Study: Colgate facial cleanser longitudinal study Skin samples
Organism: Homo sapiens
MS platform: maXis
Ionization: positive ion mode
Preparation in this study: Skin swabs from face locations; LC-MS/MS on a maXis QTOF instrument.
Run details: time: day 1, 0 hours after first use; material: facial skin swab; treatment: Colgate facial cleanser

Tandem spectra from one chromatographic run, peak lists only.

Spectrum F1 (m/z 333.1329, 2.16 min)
86.098:20 137.059:50 149.062:48 167.071:100 168.082:28 184.056:27 211.080:21 229.150:20 240.083:24 331.193:23

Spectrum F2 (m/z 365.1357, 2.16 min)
167.066:16 213.112:14 233.162:13 265.081:13 334.155:19 345.096:12 345.126:12 347.151:12 363.162:36 365.138:100

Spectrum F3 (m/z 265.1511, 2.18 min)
85.027:24 166.086:42 174.042:27 205.090:22 209.117:16 239.016:22 247.144:25 252.007:29 263.131:19 265.154:100

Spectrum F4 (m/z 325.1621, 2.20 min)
97.059:12 99.080:13 133.084:13 199.140:13 264.123:13 267.163:12 285.282:16 300.991:11 323.160:22 325.159:100

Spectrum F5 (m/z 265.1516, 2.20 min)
98.983:78 146.078:54 167.088:59 209.107:46 246.129:71 247.163:43 249.106:100 259.126:59 263.135:77 263.206:65

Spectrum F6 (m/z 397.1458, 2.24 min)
127.079:11 179.113:12 211.092:10 235.090:23 255.026:12 337.092:13 353.185:28 369.973:11 378.174:11 397.144:100

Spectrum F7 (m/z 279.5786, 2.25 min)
161.007:24 168.078:27 174.038:22 185.079:100 186.083:35 187.151:19 208.007:21 219.063:35 221.080:30 233.134:19

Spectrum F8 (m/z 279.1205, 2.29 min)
117.079:28 149.020:18 228.071:17 233.131:24 260.109:22 260.177:14 263.244:25 277.030:23 277.254:14 279.121:100

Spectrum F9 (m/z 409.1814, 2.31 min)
173.070:8 181.055:7 184.069:7 187.071:7 251.128:10 278.158:12 284.152:6 365.131:7 407.179:25 409.181:100

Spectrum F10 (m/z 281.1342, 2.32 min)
123.079:9 124.995:11 181.121:10 187.105:11 203.109:9 207.133:11 243.145:10 247.143:10 279.128:9 281.135:100

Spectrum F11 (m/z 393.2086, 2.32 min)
127.082:12 161.060:12 166.079:10 168.042:8 183.151:10 209.069:7 243.150:9 300.056:8 341.066:8 393.212:100

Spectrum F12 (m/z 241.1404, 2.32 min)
125.064:11 163.071:10 179.108:9 181.077:11 205.019:10 205.199:9 206.093:11 225.146:11 231.089:9 241.137:100

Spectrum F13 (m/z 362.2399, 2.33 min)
105.032:3 120.067:2 159.083:2 168.059:3 243.167:2 253.081:4 305.157:4 327.116:3 345.182:2 362.239:100

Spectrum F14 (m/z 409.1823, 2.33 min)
159.056:6 201.037:4 212.091:4 237.128:4 248.170:7 276.145:6 290.118:5 366.172:6 407.189:11 409.182:100

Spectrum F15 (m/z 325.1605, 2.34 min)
121.042:11 152.998:12 189.089:11 235.106:17 254.116:13 257.245:14 289.146:11 307.218:11 323.146:25 325.161:100

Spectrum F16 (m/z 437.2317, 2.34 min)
179.067:11 188.138:11 211.102:11 237.103:10 241.068:11 250.109:12 251.123:11 255.127:10 317.200:15 437.229:100

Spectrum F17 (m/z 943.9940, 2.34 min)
249.114:19 259.063:22 273.062:20 446.961:19 461.981:38 463.094:18 525.134:22 609.077:23 643.118:20 943.990:100

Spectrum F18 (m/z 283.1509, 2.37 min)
93.068:3 100.038:3 231.045:3 235.098:4 243.231:5 244.234:3 265.144:12 267.155:5 281.134:16 283.151:100

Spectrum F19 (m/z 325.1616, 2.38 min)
137.061:11 162.133:13 181.048:15 226.183:11 285.276:11 294.113:12 307.149:26 309.173:11 323.144:43 325.163:100

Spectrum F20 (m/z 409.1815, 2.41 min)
148.065:9 203.046:6 207.066:7 225.109:8 227.076:8 267.164:12 303.102:8 369.139:16 407.184:39 409.185:100

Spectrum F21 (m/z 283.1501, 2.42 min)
123.078:5 139.051:5 165.060:4 169.088:4 203.036:3 209.182:3 265.141:12 267.169:3 281.138:9 283.150:100

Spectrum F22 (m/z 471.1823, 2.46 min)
133.050:25 155.037:22 171.070:30 189.114:21 203.051:21 205.128:23 267.163:37 295.125:26 379.111:23 471.188:100

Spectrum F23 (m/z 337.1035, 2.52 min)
119.088:5 143.116:6 183.060:4 189.092:3 198.104:3 249.104:4 251.120:4 313.153:4 335.218:8 337.103:100

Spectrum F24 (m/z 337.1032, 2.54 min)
139.051:6 219.012:3 277.113:4 281.024:4 290.176:3 293.132:4 319.161:4 320.136:6 321.156:5 337.105:100

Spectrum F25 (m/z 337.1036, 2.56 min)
165.049:7 183.134:6 190.107:5 248.082:5 295.148:6 320.178:6 321.158:7 329.061:7 335.184:6 337.103:100

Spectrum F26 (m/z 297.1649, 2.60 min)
137.064:10 146.070:10 204.082:10 239.236:33 255.109:12 257.252:26 280.144:13 295.122:24 295.156:26 297.165:100

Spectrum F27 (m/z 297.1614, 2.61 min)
149.096:35 157.123:29 235.100:32 236.095:27 237.114:33 252.080:30 255.041:32 257.246:44 279.141:100 295.135:34

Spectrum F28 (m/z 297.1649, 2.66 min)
202.072:8 224.079:8 225.092:8 237.088:11 241.080:15 257.239:7 277.124:10 279.138:11 295.142:16 297.166:100

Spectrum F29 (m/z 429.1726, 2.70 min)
133.051:10 181.081:8 201.090:19 219.096:12 233.117:28 234.119:11 249.104:8 251.127:100 252.130:24 427.233:7

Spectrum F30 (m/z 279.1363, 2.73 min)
117.066:80 159.079:96 168.143:61 203.008:100 211.079:100 231.066:68 233.137:62 237.105:65 251.111:77 258.105:88
